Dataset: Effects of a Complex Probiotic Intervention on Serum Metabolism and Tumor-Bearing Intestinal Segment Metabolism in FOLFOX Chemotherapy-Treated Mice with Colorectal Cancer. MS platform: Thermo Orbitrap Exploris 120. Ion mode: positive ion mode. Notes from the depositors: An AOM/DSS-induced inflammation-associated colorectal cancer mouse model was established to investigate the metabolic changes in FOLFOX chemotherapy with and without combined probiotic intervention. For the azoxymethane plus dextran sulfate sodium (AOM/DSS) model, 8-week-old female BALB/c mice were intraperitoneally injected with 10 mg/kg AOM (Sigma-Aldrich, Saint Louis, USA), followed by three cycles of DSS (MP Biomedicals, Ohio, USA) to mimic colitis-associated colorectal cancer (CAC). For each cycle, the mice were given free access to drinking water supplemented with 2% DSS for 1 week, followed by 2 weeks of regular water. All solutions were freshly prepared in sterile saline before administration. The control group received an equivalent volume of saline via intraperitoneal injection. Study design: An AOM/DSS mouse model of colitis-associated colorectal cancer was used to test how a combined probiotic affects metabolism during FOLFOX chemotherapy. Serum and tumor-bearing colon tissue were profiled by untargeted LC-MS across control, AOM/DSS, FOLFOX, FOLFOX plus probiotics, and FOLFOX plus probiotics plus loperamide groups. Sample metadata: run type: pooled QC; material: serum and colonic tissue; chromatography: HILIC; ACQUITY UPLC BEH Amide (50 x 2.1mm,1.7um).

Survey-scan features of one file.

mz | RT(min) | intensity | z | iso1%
199.999 | 1.84 | 3.5e5 | - | -
184.069 | 1.85 | 3.2e6 | 1 | 9
1005.687 | 1.85 | 2.7e6 | - | -
455.187 | 1.85 | 2.3e6 | - | -
228.098 | 1.85 | 1.8e6 | - | -
112.964 | 1.85 | 1.7e6 | - | -
1045.627 | 1.85 | 1.7e6 | 1 | 64
521.291 | 1.85 | 1.4e6 | - | -
181.028 | 1.85 | 1.3e6 | - | -
1047.642 | 1.85 | 1.2e6 | - | -
1027.159 | 1.85 | 7.3e5 | 2 | 132
618.308 | 1.85 | 6.7e5 | - | -
985.660 | 1.85 | 5.8e5 | - | -
1099.766 | 1.85 | 5.0e5 | - | -
592.434 | 1.85 | 4.9e5 | - | -
185.077 | 1.85 | 4.2e5 | - | -
340.247 | 1.85 | 3.2e5 | - | -
508.340 | 1.86 | 2.8e6 | 1 | 32
1013.654 | 1.86 | 2.7e6 | 1 | 58
140.002 | 1.86 | 2.4e6 | - | -
478.328 | 1.86 | 2.3e6 | 1 | 38
110.186 | 1.86 | 2.0e6 | - | -
497.381 | 1.86 | 1.5e6 | - | -
596.372 | 1.86 | 1.5e6 | - | -
600.399 | 1.86 | 1.2e6 | - | -
110.298 | 1.86 | 1.1e6 | - | -
184.077 | 1.86 | 9.8e5 | - | -
594.309 | 1.86 | 9.5e5 | - | -
199.001 | 1.86 | 8.6e5 | - | -
566.415 | 1.86 | 8.2e5 | - | -
594.486 | 1.86 | 6.8e5 | - | -
122.071 | 1.86 | 4.2e5 | - | -
118.186 | 1.87 | 2.7e6 | - | -
997.624 | 1.87 | 2.1e6 | 1 | 57
1061.655 | 1.87 | 2.0e6 | 1 | 71
989.656 | 1.87 | 2.0e6 | - | -
118.298 | 1.87 | 1.6e6 | - | -
592.335 | 1.87 | 1.5e6 | - | -
1085.655 | 1.87 | 1.3e6 | 1 | 98
120.853 | 1.87 | 1.2e6 | - | -
1069.630 | 1.87 | 1.1e6 | - | -
1051.669 | 1.87 | 1.0e6 | - | -
1050.660 | 1.87 | 9.7e5 | - | -
598.387 | 1.87 | 9.7e5 | - | -
1075.668 | 1.87 | 8.2e5 | 1 | 70
124.086 | 1.87 | 8.1e5 | - | -
576.399 | 1.87 | 7.9e5 | - | -
745.586 | 1.87 | 7.8e5 | - | -
120.964 | 1.87 | 7.5e5 | - | -
165.051 | 1.87 | 6.4e5 | - | -
142.035 | 1.87 | 3.2e5 | - | -
771.428 | 1.88 | 2.2e6 | - | -
1117.718 | 1.88 | 2.1e6 | 1 | 57
123.519 | 1.88 | 1.2e6 | - | -
274.183 | 1.88 | 1.1e6 | - | -
592.472 | 1.88 | 1.0e6 | - | -
142.086 | 1.88 | 6.1e5 | - | -
1110.657 | 1.88 | 6.0e5 | - | -
136.084 | 1.88 | 3.7e5 | - | -
480.308 | 1.89 | 2.5e6 | 1 | 36
1081.718 | 1.89 | 2.2e6 | 1 | 53
751.462 | 1.89 | 1.6e6 | - | -
1025.654 | 1.89 | 1.6e6 | - | -
1105.720 | 1.89 | 1.5e6 | 1 | 61
1075.762 | 1.89 | 1.1e6 | 1 | 55
1078.691 | 1.89 | 7.4e5 | - | -
382.259 | 1.89 | 7.3e5 | - | -
1061.746 | 1.90 | 3.0e6 | - | -
118.634 | 1.90 | 2.9e6 | - | -
121.301 | 1.90 | 2.1e6 | - | -
118.746 | 1.90 | 1.9e6 | - | -
717.553 | 1.90 | 1.3e6 | - | -
316.248 | 1.90 | 1.3e6 | - | -
121.077 | 1.90 | 1.1e6 | - | -
1001.656 | 1.90 | 1.1e6 | - | -
564.439 | 1.90 | 1.1e6 | - | -
565.328 | 1.90 | 1.1e6 | - | -
136.086 | 1.90 | 7.4e5 | - | -
116.192 | 1.91 | 2.9e6 | - | -
116.416 | 1.91 | 2.7e6 | - | -
1059.735 | 1.91 | 1.8e6 | - | -
118.410 | 1.91 | 1.6e6 | - | -
590.384 | 1.91 | 1.5e6 | - | -
116.527 | 1.91 | 1.4e6 | - | -
582.424 | 1.91 | 1.3e6 | - | -
930.601 | 1.91 | 1.1e6 | - | -
118.522 | 1.91 | 9.4e5 | - | -
100.511 | 1.93 | 3.2e6 | - | -
1053.686 | 1.93 | 2.2e6 | 1 | 61
721.581 | 1.93 | 1.7e6 | - | -
1057.719 | 1.93 | 1.6e6 | - | -
468.310 | 1.93 | 1.5e6 | - | -
479.295 | 1.93 | 1.4e6 | - | -
314.232 | 1.93 | 1.3e6 | - | -
131.094 | 1.93 | 1.2e6 | - | -
116.079 | 1.94 | 2.6e6 | - | -
538.425 | 1.94 | 2.1e6 | - | -
130.587 | 1.94 | 9.3e5 | - | -
115.744 | 1.95 | 3.1e6 | - | -
130.086 | 1.95 | 1.4e6 | - | -
113.412 | 1.95 | 1.4e6 | - | -
502.328 | 1.96 | 3.0e6 | - | -
113.077 | 1.96 | 2.8e6 | - | -
115.631 | 1.96 | 2.3e6 | - | -
859.531 | 1.96 | 2.1e6 | - | -
1011.637 | 1.96 | 1.1e6 | - | -
127.031 | 1.97 | 1.8e6 | - | -
1027.667 | 1.97 | 1.5e6 | - | -
124.083 | 1.97 | 6.9e5 | - | -
601.516 | 1.98 | 2.9e6 | - | -
442.351 | 1.98 | 2.5e6 | 1 | 40
863.562 | 1.98 | 2.3e6 | - | -
124.086 | 1.98 | 2.1e6 | - | -
104.107 | 1.98 | 1.6e6 | - | -
1015.161 | 1.98 | 1.3e6 | - | -
1026.658 | 1.98 | 1.2e6 | - | -
124.337 | 1.98 | 9.3e5 | - | -
110.409 | 1.99 | 2.8e6 | - | -
1003.665 | 1.99 | 2.6e6 | - | -
515.312 | 1.99 | 2.0e6 | 2 | 50
1029.627 | 1.99 | 1.9e6 | 1 | 80
762.978 | 1.99 | 1.8e6 | - | -
594.307 | 1.99 | 1.6e6 | - | -
506.324 | 1.99 | 1.4e6 | - | -
124.210 | 1.99 | 1.1e6 | - | -
504.306 | 2.00 | 3.2e6 | 1 | 23
576.507 | 2.00 | 2.3e6 | - | -
554.390 | 2.00 | 2.1e6 | - | -
524.274 | 2.00 | 7.5e5 | - | -
158.012 | 2.00 | 5.8e5 | - | -
440.336 | 2.01 | 2.9e6 | 1 | 28
963.638 | 2.01 | 2.8e6 | - | -
516.305 | 2.01 | 2.4e6 | - | -
532.281 | 2.01 | 1.5e6 | - | -
813.683 | 2.01 | 1.0e6 | 1 | 52
492.309 | 2.02 | 2.6e6 | 1 | 31
995.606 | 2.02 | 1.6e6 | 1 | 55
582.320 | 2.02 | 1.4e6 | 1 | 37
574.316 | 2.02 | 1.1e6 | - | -
759.573 | 2.02 | 7.7e5 | - | -
460.281 | 2.02 | 5.9e5 | - | -
88.076 | 2.02 | 5.6e5 | - | -
337.273 | 2.02 | 4.8e5 | - | -
291.070 | 2.03 | 2.9e6 | 1 | 9
516.249 | 2.03 | 2.7e6 | 1 | 29
504.343 | 2.03 | 2.6e6 | 1 | 26
490.290 | 2.03 | 2.1e6 | 1 | 25
506.264 | 2.03 | 1.7e6 | - | -
138.055 | 2.03 | 1.5e6 | - | -
492.249 | 2.03 | 1.3e6 | - | -
540.366 | 2.03 | 9.9e5 | - | -
786.600 | 2.03 | 9.6e5 | 1 | 47
170.117 | 2.03 | 8.1e5 | - | -
562.325 | 2.03 | 7.5e5 | 1 | 33
436.282 | 2.03 | 7.0e5 | - | -
760.583 | 2.03 | 6.8e5 | 1 | 48
171.149 | 2.03 | 6.5e5 | - | -
377.146 | 2.03 | 6.3e5 | - | -
806.570 | 2.03 | 5.0e5 | - | -
466.293 | 2.03 | 4.9e5 | - | -
562.349 | 2.03 | 4.7e5 | - | -
127.098 | 2.03 | 4.4e5 | - | -
575.124 | 2.03 | 4.1e5 | - | -
313.273 | 2.03 | 4.1e5 | - | -
300.216 | 2.03 | 3.5e5 | - | -
582.293 | 2.03 | 3.1e5 | - | -
219.076 | 2.03 | 3.1e5 | - | -
86.060 | 2.03 | 2.9e5 | - | -
342.336 | 2.03 | 2.6e5 | - | -
135.003 | 2.03 | 2.4e5 | - | -
72.081 | 2.03 | 2.2e5 | - | -
909.546 | 2.03 | 2.1e5 | - | -
527.380 | 2.03 | 1.9e5 | - | -
603.301 | 2.03 | 1.7e5 | - | -
834.524 | 2.03 | 1.6e5 | - | -
558.319 | 2.05 | 2.3e6 | 1 | 28
248.168 | 2.05 | 1.8e6 | - | -
584.371 | 2.05 | 1.8e6 | 1 | 36
466.329 | 2.05 | 1.1e6 | 1 | 25
452.277 | 2.05 | 8.9e5 | - | -
85.076 | 2.05 | 7.9e5 | - | -
533.325 | 2.05 | 7.0e5 | - | -
231.141 | 2.05 | 5.6e5 | - | -
100.039 | 2.05 | 5.5e5 | - | -
782.570 | 2.05 | 5.0e5 | - | -
538.386 | 2.05 | 4.9e5 | - | -
566.323 | 2.05 | 4.7e5 | - | -
279.159 | 2.05 | 4.0e5 | - | -
810.600 | 2.05 | 3.6e5 | 1 | 51
188.128 | 2.05 | 3.5e5 | - | -
326.196 | 2.05 | 3.3e5 | - | -
310.201 | 2.05 | 2.3e5 | - | -
129.102 | 2.05 | 2.2e5 | - | -
785.587 | 2.05 | 2.0e5 | - | -
228.196 | 2.05 | 2.0e5 | - | -
514.293 | 2.05 | 1.8e5 | - | -
366.336 | 2.05 | 1.8e5 | - | -
540.446 | 2.05 | 1.4e5 | - | -
734.570 | 2.05 | 1.3e5 | - | -
106.040 | 2.05 | 1.1e5 | - | -
